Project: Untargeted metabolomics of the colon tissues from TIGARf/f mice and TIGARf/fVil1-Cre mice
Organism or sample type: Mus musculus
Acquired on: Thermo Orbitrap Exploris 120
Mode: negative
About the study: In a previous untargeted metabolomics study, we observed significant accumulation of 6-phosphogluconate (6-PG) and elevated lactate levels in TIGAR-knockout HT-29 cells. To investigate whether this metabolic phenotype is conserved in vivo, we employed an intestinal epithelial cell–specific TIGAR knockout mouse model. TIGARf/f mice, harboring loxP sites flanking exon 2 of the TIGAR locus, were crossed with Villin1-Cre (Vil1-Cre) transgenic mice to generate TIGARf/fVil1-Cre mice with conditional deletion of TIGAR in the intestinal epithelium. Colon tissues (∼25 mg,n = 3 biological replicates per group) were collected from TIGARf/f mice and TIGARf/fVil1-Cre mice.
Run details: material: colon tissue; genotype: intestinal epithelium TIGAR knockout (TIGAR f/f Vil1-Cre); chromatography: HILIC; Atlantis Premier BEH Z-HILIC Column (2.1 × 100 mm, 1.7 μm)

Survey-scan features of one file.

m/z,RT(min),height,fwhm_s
180.0595,4.73,1.3e7,1
179.0561,4.74,2.0e8,4
239.0773,4.74,2.3e7,4
83.0138,4.74,6.8e6,1
117.0194,4.74,3.9e6,2
101.0244,4.75,9.9e6,2
83.0138,4.75,6.8e6,1
87.0088,4.77,1.1e7,2
129.0194,4.77,1.4e7,2
89.0244,4.81,4.6e6,2
147.0299,4.83,4.6e6,4
129.0194,4.84,5.4e6,2
195.0510,4.85,6.9e6,5
129.0195,4.85,5.0e6,1
89.0244,4.91,4.4e6,5
131.0826,4.93,4.8e6,3
572.0801,4.96,4.4e6,4
185.0568,5.04,6.3e6,3
114.0561,5.04,5.1e6,2
89.0244,5.04,4.4e6,5
290.0340,5.04,8.9e6,5
451.0861,5.05,4.4e6,4
214.0486,5.05,1.1e8,4
288.1201,5.06,7.5e6,3
89.0244,5.15,4.4e6,2
78.9590,5.17,7.8e6,1
191.0197,5.17,5.5e6,2
306.0765,5.18,3.2e8,3
635.1422,5.18,5.7e6,4
272.0888,5.19,1.7e7,4
288.0660,5.19,8.6e6,3
254.0783,5.19,5.6e6,3
267.0722,5.19,6.9e6,4
328.0585,5.19,6.8e6,5
78.9590,5.20,1.9e7,2
110.9853,5.20,6.8e6,2
191.0197,5.20,6.3e6,1
664.1175,5.20,6.1e6,4
89.0244,5.22,4.3e6,5
318.0765,5.25,5.7e7,4
128.0353,5.26,9.1e6,1
191.0197,5.26,9.7e6,5
111.0088,5.26,4.4e6,6
102.0560,5.27,3.1e7,1
128.0353,5.27,6.3e7,1
314.0188,5.27,5.2e6,5
540.0537,5.28,4.6e7,4
662.1018,5.28,2.3e7,4
282.0384,5.28,4.2e6,3
809.1549,5.28,4.1e6,2
132.0302,5.28,5.2e7,1
88.0404,5.28,1.4e7,1
146.0459,5.30,4.1e8,3
132.0302,5.30,1.3e8,1
128.0353,5.30,1.1e8,3
102.0561,5.30,7.0e7,3
88.0404,5.30,3.7e7,1
115.0037,5.30,1.2e7,1
315.0810,5.31,5.4e6,3
273.0381,5.31,4.4e8,4
102.0561,5.31,4.8e7,1
547.0833,5.31,6.8e6,3
114.0197,5.31,6.8e6,2
202.0788,5.31,5.9e6,4
301.0654,5.31,4.0e6,2
132.0302,5.32,2.6e8,1
88.0404,5.32,6.7e7,1
115.0037,5.32,2.2e7,1
71.0138,5.32,5.5e6,2
88.0404,5.33,7.4e7,2
75.0088,5.33,8.8e6,2
114.0197,5.33,7.2e6,2
372.9628,5.33,4.2e6,3
191.0197,5.34,1.3e7,5
75.0088,5.34,1.1e7,2
363.0371,5.34,4.4e6,2
133.0336,5.35,9.6e6,1
287.0497,5.35,7.9e6,3
111.0088,5.35,4.6e6,2
89.0244,5.37,4.6e6,1
323.0286,5.38,1.1e7,4
88.0404,5.39,4.5e6,2
89.0244,5.39,4.5e6,2
188.0564,5.45,4.8e6,3
88.0404,5.45,4.1e6,4
160.0615,5.47,5.1e6,3
130.0510,5.48,6.8e6,2
114.0197,5.48,6.3e6,2
117.0193,5.48,5.3e6,1
73.0295,5.48,4.9e6,1
89.0244,5.48,4.5e6,5
174.0407,5.49,6.7e7,2
88.0404,5.49,7.6e6,1
73.0295,5.49,1.5e7,1
78.9590,5.49,7.8e6,1
88.0404,5.49,7.2e6,2
191.0197,5.50,7.2e6,1
78.9590,5.51,1.4e7,1
171.0064,5.51,5.9e7,2
343.0194,5.51,2.2e7,2
270.9317,5.51,1.0e7,2
117.0194,5.53,5.3e7,2
99.0088,5.53,4.6e6,2
96.9696,5.53,1.5e7,1
341.0038,5.53,7.8e6,2
409.0426,5.53,6.7e6,3
347.0392,5.54,3.0e7,3
73.0295,5.54,2.6e7,2
391.0320,5.54,5.2e6,4
606.0742,5.54,1.5e8,2
663.0480,5.54,4.2e6,2
558.0644,5.55,8.3e6,3
89.0244,5.55,4.6e6,4
168.9907,5.55,2.9e7,3
96.9696,5.55,2.7e7,1
338.9882,5.55,1.9e7,2
268.9160,5.56,6.4e6,3
191.0197,5.56,5.8e6,1
96.9696,5.56,2.6e7,1
300.0490,5.57,6.8e6,3
111.0088,5.58,4.6e6,2
191.0197,5.58,1.1e7,3
129.0194,5.58,5.2e6,1
135.0299,5.58,4.2e6,2
111.0088,5.59,4.3e6,2
229.0119,5.60,7.8e6,3
147.0299,5.61,1.7e7,2
129.0194,5.61,1.3e7,2
363.0371,5.62,8.3e6,2
96.9696,5.62,7.5e6,1
207.0146,5.63,7.5e6,2
135.0299,5.63,5.6e7,3
89.0244,5.63,5.7e6,4
75.0088,5.63,5.7e6,2
423.0219,5.64,1.0e8,1
422.0256,5.64,2.5e7,1
96.9696,5.64,3.9e7,1
333.0593,5.64,1.5e7,2
78.9590,5.65,8.0e7,1
338.9882,5.65,1.2e7,7
96.9696,5.65,1.5e8,1
414.8455,5.66,6.0e6,4
78.9590,5.66,9.5e7,1
176.9359,5.66,9.0e7,2
194.9465,5.66,3.0e7,3
158.9254,5.66,1.8e7,3
96.9696,5.67,1.6e8,3
78.9590,5.67,9.6e7,2
243.0275,5.68,2.0e8,3
78.9590,5.68,9.5e7,1
487.0620,5.68,1.5e7,3
341.0038,5.68,1.5e7,3
389.0849,5.68,5.1e6,2
78.9591,5.69,6.9e7,1
89.0244,5.69,6.0e6,3
133.0143,5.70,4.8e7,1
115.0037,5.70,1.2e7,1
71.0138,5.70,4.3e6,1
229.0119,5.71,1.3e7,3
535.0371,5.71,4.6e6,2
115.0036,5.72,4.4e7,1
388.0645,5.72,1.2e7,2
290.0882,5.72,5.4e6,2
349.0214,5.72,3.8e6,4
613.1398,5.73,2.2e7,2
275.0216,5.73,1.3e8,2
274.0253,5.73,3.3e7,2
89.0244,5.73,9.9e6,8
133.0143,5.74,2.3e8,4
115.0037,5.74,8.1e7,3
71.0139,5.74,1.7e7,4
565.0476,5.77,1.1e8,2
78.9590,5.77,2.3e7,2
168.9812,5.77,4.4e6,2
426.0217,5.78,1.6e7,3
204.9990,5.78,4.6e6,2
78.9590,5.79,3.9e7,1
115.0037,5.79,3.7e7,3
96.9696,5.79,1.4e7,3
210.0285,5.79,8.2e6,2
421.0639,5.79,4.4e6,2
78.9591,5.80,4.6e7,1
112.0517,5.80,3.9e6,5
259.0224,5.80,9.9e6,3
78.9590,5.81,4.2e7,2
78.9590,5.81,4.4e7,2
140.0118,5.81,2.4e7,2
78.9591,5.82,2.9e7,1
115.0037,5.82,1.6e7,1
140.0118,5.83,2.5e7,2
78.9590,5.83,2.7e7,2
115.0037,5.84,1.6e7,2
445.0527,5.85,2.2e7,2
191.0197,5.86,1.5e7,6
89.0244,5.86,5.6e6,5
71.0139,5.87,7.9e6,2
85.0295,5.87,5.2e6,1
129.0194,5.88,8.2e6,1
259.0224,5.89,4.5e6,3
96.9696,5.89,3.9e6,9
85.0295,5.90,1.5e7,1
289.0331,5.90,4.7e6,3
85.0295,5.91,1.8e7,1
85.0295,5.92,1.9e7,1
85.0295,5.92,2.2e7,1
129.0194,5.93,2.2e7,2
173.0091,5.93,1.1e7,4
111.0088,5.93,8.7e6,2
133.0143,5.94,2.9e7,2
85.0295,5.94,1.9e7,2
115.0037,5.94,1.1e7,1
78.9590,5.94,9.9e6,1
89.0244,5.94,5.2e6,2
168.0431,5.95,2.2e7,5
78.9591,5.95,1.0e7,3
133.0143,5.96,3.3e7,2
115.0037,5.96,1.2e7,2
242.0799,5.96,5.8e6,4
189.0517,5.96,4.3e6,1
402.9945,5.97,1.7e7,4
133.0143,5.99,2.8e7,3
115.0038,5.99,9.2e6,2
111.0089,5.99,6.8e6,1
89.0244,5.99,4.9e6,6
78.9590,6.02,4.3e6,2
191.0197,6.07,2.0e7,9
111.0088,6.07,7.9e6,2
259.0224,6.08,1.0e7,4
89.0244,6.08,4.4e6,1
96.9601,6.08,1.5e7,1
356.9892,6.09,4.6e6,2
96.9601,6.09,7.7e7,1
96.9601,6.10,8.5e7,1
194.9275,6.11,2.1e7,2
96.9601,6.11,8.3e7,1
89.0244,6.12,4.5e6,1
243.0180,6.13,5.2e6,2
191.0197,6.13,1.5e7,3
111.0088,6.13,5.9e6,3
588.0749,6.14,1.7e7,2
115.0037,6.14,3.8e6,4
78.9590,6.14,1.0e7,1
373.0996,6.14,5.0e6,1
184.9856,6.15,1.2e7,2
96.9696,6.15,5.0e6,3
505.9882,6.15,3.3e8,3
516.9730,6.15,3.9e7,3
134.0472,6.15,3.2e7,4
426.0217,6.15,2.5e7,4
392.9029,6.15,2.0e7,4
781.4557,6.15,1.2e7,3
263.9763,6.15,8.5e6,4
527.9577,6.16,3.3e7,3
410.9135,6.16,9.8e6,4
264.4740,6.16,5.6e6,4
792.4407,6.16,5.1e6,3
202.0788,6.16,4.3e6,3
89.0244,6.16,4.0e6,1
587.9789,6.16,4.6e7,5
133.0143,6.16,8.9e6,2
306.0766,6.16,3.9e6,3
263.4753,6.17,4.3e7,4
201.0255,6.17,1.2e7,5
259.0225,6.18,1.8e7,2
275.0885,6.19,8.3e6,2
133.0143,6.19,9.9e6,2
89.0244,6.21,4.3e6,7
111.0088,6.24,6.1e6,5
184.9857,6.25,6.9e6,3
111.0088,6.28,7.8e6,3
271.0572,6.31,6.4e6,4
111.0088,6.32,1.0e7,2
111.0088,6.35,2.7e7,2
89.0244,6.35,4.4e6,5
395.0874,6.36,9.4e6,5
402.0105,6.36,5.4e6,3
173.0092,6.39,1.0e7,6
168.9993,6.39,6.5e6,4
129.0194,6.39,4.9e6,4
191.0197,6.39,1.8e8,7
87.0088,6.39,6.9e6,5
85.0295,6.39,4.0e6,2
111.0088,6.40,7.4e7,3
742.0683,6.40,8.1e6,3
294.9934,6.41,8.7e6,8
112.0122,6.41,3.9e6,3
89.0244,6.42,4.0e6,2
111.0088,6.42,6.0e7,2
201.0255,6.43,5.1e6,8
482.9610,6.44,2.5e7,4
564.9518,6.44,1.2e7,4
251.9617,6.44,7.7e6,4
402.9945,6.44,5.5e6,4
392.9029,6.44,4.3e6,4
111.0088,6.46,4.3e7,2
111.0089,6.47,2.9e7,1
89.0244,6.54,3.9e6,2
191.0197,6.55,1.2e8,1
78.9590,6.55,3.8e6,1
111.0088,6.55,4.9e7,4
173.0092,6.55,6.1e6,6
87.0087,6.55,4.8e6,5
133.0143,6.56,3.8e6,3
305.0687,6.56,1.1e8,3
306.0667,6.56,9.8e6,4
338.0487,6.56,8.3e6,4
202.0788,6.56,4.1e6,4
611.1445,6.57,2.9e8,3
272.0888,6.57,1.9e7,4
306.0765,6.57,1.1e7,4
128.0353,6.57,3.8e6,2
192.0231,6.58,5.0e6,4
78.9590,6.58,1.0e7,3
89.0244,6.58,4.1e6,2
304.0609,6.59,2.5e7,5
633.1267,6.59,5.4e6,8
89.0244,6.62,4.4e6,3
111.0088,6.62,2.8e7,4
89.0244,6.64,4.4e6,2
579.0271,6.70,1.5e7,4
191.0197,6.70,3.4e7,4
111.0089,6.71,1.2e7,2
111.0088,6.72,1.3e7,2
145.0983,7.27,4.5e6,3
145.0983,7.29,5.2e6,6
146.9660,8.65,4.0e6,2
146.9660,8.70,4.0e6,4
146.9660,8.74,4.1e6,2
146.9660,8.85,4.4e6,9
146.9660,8.96,4.2e6,2
146.9660,8.99,4.5e6,2
146.9660,9.02,4.3e6,3
146.9660,9.06,4.6e6,2
146.9660,9.08,4.5e6,1
146.9660,9.14,4.6e6,8
146.9660,9.25,4.6e6,1
146.9660,9.27,4.6e6,2
146.9660,9.36,4.7e6,5
146.9660,9.40,4.7e6,2
146.9660,9.48,4.6e6,4
